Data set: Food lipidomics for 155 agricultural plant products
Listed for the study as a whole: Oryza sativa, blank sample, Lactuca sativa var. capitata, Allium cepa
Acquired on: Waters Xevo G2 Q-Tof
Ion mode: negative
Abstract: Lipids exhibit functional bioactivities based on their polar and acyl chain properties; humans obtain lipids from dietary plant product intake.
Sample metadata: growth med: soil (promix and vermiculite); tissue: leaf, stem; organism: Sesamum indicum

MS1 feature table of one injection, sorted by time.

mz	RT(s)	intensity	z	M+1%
142.881	667	3.1e2	-	-
669.445	667	4.0e2	-	-
120.054	667	1.7e2	-	-
121.033	667	1.6e2	-	-
696.459	668	1.8e2	-	-
430.632	668	1.5e2	-	-
322.717	668	5.9e2	-	-
671.462	668	2.3e2	-	-
199.808	668	1.6e2	-	-
144.880	668	4.8e2	-	-
162.889	668	1.3e2	-	-
197.808	670	4.0e2	-	-
123.056	670	1.8e2	-	-
127.051	670	1.4e2	-	-
139.005	670	2.1e2	-	-
148.049	670	1.2e2	-	-
146.967	670	3.8e2	-	-
137.038	670	1.3e2	-	-
221.847	670	1.9e2	-	-
344.185	670	1.6e2	-	-
322.716	671	5.8e2	-	-
195.814	671	2.4e2	-	-
191.023	671	2.1e2	-	-
695.461	671	2.3e2	-	-
130.042	671	1.6e2	-	-
191.017	671	1.5e2	-	-
669.454	671	3.4e2	-	-
695.468	671	2.8e2	-	-
199.805	672	3.1e2	-	-
158.892	672	2.1e2	-	-
159.980	672	1.7e2	-	-
146.967	672	2.3e2	-	-
195.809	673	2.8e2	-	-
106.041	673	2.6e2	-	-
180.862	673	1.2e2	-	-
191.018	674	2.2e2	-	-
669.442	674	2.1e2	-	-
937.531	674	2.6e2	-	-
671.457	675	2.6e2	-	-
695.476	675	1.6e2	-	-
257.818	675	1.6e2	-	-
123.056	675	2.6e2	-	-
219.843	675	3.3e2	-	-
142.881	675	3.3e2	-	-
134.034	676	2.5e2	-	-
299.198	677	5.3e2	-	-
134.030	677	1.7e2	-	-
322.711	677	2.7e2	-	-
101.929	677	1.6e2	-	-
187.942	677	1.2e2	-	-
160.893	677	1.6e2	-	-
134.897	677	1.5e2	-	-
669.460	678	1.6e2	-	-
485.278	678	1.5e2	-	-
137.032	678	2.9e2	-	-
199.805	678	2.6e2	-	-
195.811	678	3.8e2	-	-
180.857	679	2.7e2	-	-
197.809	679	2.8e2	-	-
697.490	679	2.1e2	-	-
124.053	679	1.3e2	-	-
159.974	679	1.6e2	-	-
938.551	679	1.3e2	-	-
109.040	679	5.5e2	-	-
300.205	679	1.4e2	-	-
693.449	680	2.8e2	-	-
195.814	680	2.1e2	-	-
134.891	680	1.5e2	-	-
219.848	680	3.9e2	-	-
116.930	680	1.4e2	-	-
139.008	680	2.0e2	-	-
937.536	681	1.8e2	-	-
187.942	681	1.3e2	-	-
146.964	681	2.9e2	-	-
142.886	681	2.1e2	-	-
322.718	681	4.1e2	-	-
197.813	681	3.5e2	-	-
673.473	681	2.7e2	-	-
231.934	681	1.8e2	-	-
324.712	682	1.9e2	-	-
136.052	682	1.6e2	-	-
148.056	682	1.4e2	-	-
121.047	683	2.0e2	-	-
255.820	683	1.7e2	-	-
299.203	683	7.1e2	-	-
146.971	683	3.0e2	-	-
134.036	683	3.0e2	-	-
127.053	683	2.0e2	-	-
221.844	683	3.0e2	-	-
107.025	684	2.0e2	-	-
123.054	684	1.6e2	-	-
485.281	684	2.4e2	-	-
101.933	684	1.5e2	-	-
121.038	684	1.3e2	-	-
187.940	685	2.5e2	-	-
695.453	685	1.8e2	-	-
142.884	685	2.9e2	-	-
199.807	685	1.5e2	-	-
197.806	685	2.8e2	-	-
124.054	686	2.0e2	-	-
300.206	686	2.1e2	-	-
185.911	686	1.3e2	-	-
119.945	686	2.0e2	-	-
120.062	687	2.2e2	-	-
197.811	687	4.4e2	-	-
127.049	687	1.7e2	-	-
195.807	687	3.3e2	-	-
494.112	687	1.9e2	-	-
299.199	688	4.8e2	-	-
695.474	688	2.9e2	-	-
101.936	688	1.8e2	-	-
261.890	688	1.8e2	-	-
320.714	688	3.5e2	-	-
139.007	688	1.5e2	-	-
162.893	689	1.6e2	-	-
160.844	689	1.8e2	-	-
1272.195	689	1.6e2	-	-
146.964	689	4.7e2	-	-
142.881	689	3.0e2	-	-
299.202	690	5.0e2	-	-
937.521	690	1.8e2	-	-
144.884	690	3.0e2	-	-
169.877	690	2.8e2	-	-
146.968	690	3.9e2	-	-
189.865	690	2.2e2	-	-
150.065	690	1.6e2	-	-
671.464	690	2.3e2	-	-
148.051	690	1.5e2	-	-
231.932	690	1.4e2	-	-
219.851	691	4.3e2	-	-
158.977	691	6.0e2	-	-
162.839	691	1.6e2	-	-
191.018	691	1.3e2	-	-
197.807	691	3.7e2	-	-
124.051	691	1.5e2	-	-
130.042	691	1.3e2	-	-
324.711	692	2.2e2	-	-
121.035	692	3.2e2	-	-
671.469	692	1.9e2	-	-
344.189	692	1.2e2	-	-
138.032	693	1.4e2	-	-
669.440	693	1.6e2	-	-
299.204	693	5.0e2	-	-
320.714	693	3.2e2	-	-
106.043	693	1.3e2	-	-
115.920	694	1.8e2	-	-
130.036	694	1.5e2	-	-
243.947	694	2.1e2	-	-
133.042	694	2.0e2	-	-
123.054	694	1.5e2	-	-
219.849	694	2.8e2	-	-
671.465	694	1.2e2	-	-
299.200	695	6.2e2	-	-
221.839	695	2.1e2	-	-
101.937	695	1.8e2	-	-
109.040	695	5.7e2	-	-
197.809	695	3.1e2	-	-
261.894	696	1.2e2	-	-
142.882	696	2.9e2	-	-
263.889	696	2.1e2	-	-
695.477	696	2.5e2	-	-
322.714	697	3.3e2	-	-
107.026	697	1.9e2	-	-
697.482	697	1.3e2	-	-
146.964	697	4.6e2	-	-
142.883	697	3.4e2	-	-
159.973	697	3.1e2	-	-
320.717	697	3.1e2	-	-
139.005	697	3.0e2	-	-
122.035	698	1.9e2	-	-
124.054	699	2.4e2	-	-
299.205	699	6.0e2	-	-
195.813	699	3.3e2	-	-
191.020	700	2.9e2	-	-
199.807	700	2.1e2	-	-
221.841	700	2.6e2	-	-
197.810	700	3.3e2	-	-
182.840	700	2.1e2	-	-
671.461	700	1.9e2	-	-
320.716	701	4.8e2	-	-
494.104	701	2.4e2	-	-
134.031	701	2.0e2	-	-
121.037	701	1.8e2	-	-
120.058	701	1.2e2	-	-
318.722	701	2.0e2	-	-
187.940	701	1.9e2	-	-
219.846	702	2.8e2	-	-
191.016	702	1.8e2	-	-
669.455	702	2.4e2	-	-
124.054	702	1.3e2	-	-
695.463	703	2.5e2	-	-
120.055	703	2.8e2	-	-
127.052	703	2.1e2	-	-
199.803	703	1.8e2	-	-
138.020	703	1.4e2	-	-
137.009	703	1.3e2	-	-
221.847	703	2.3e2	-	-
119.949	704	1.6e2	-	-
195.809	704	2.6e2	-	-
180.838	704	6.9e2	-	-
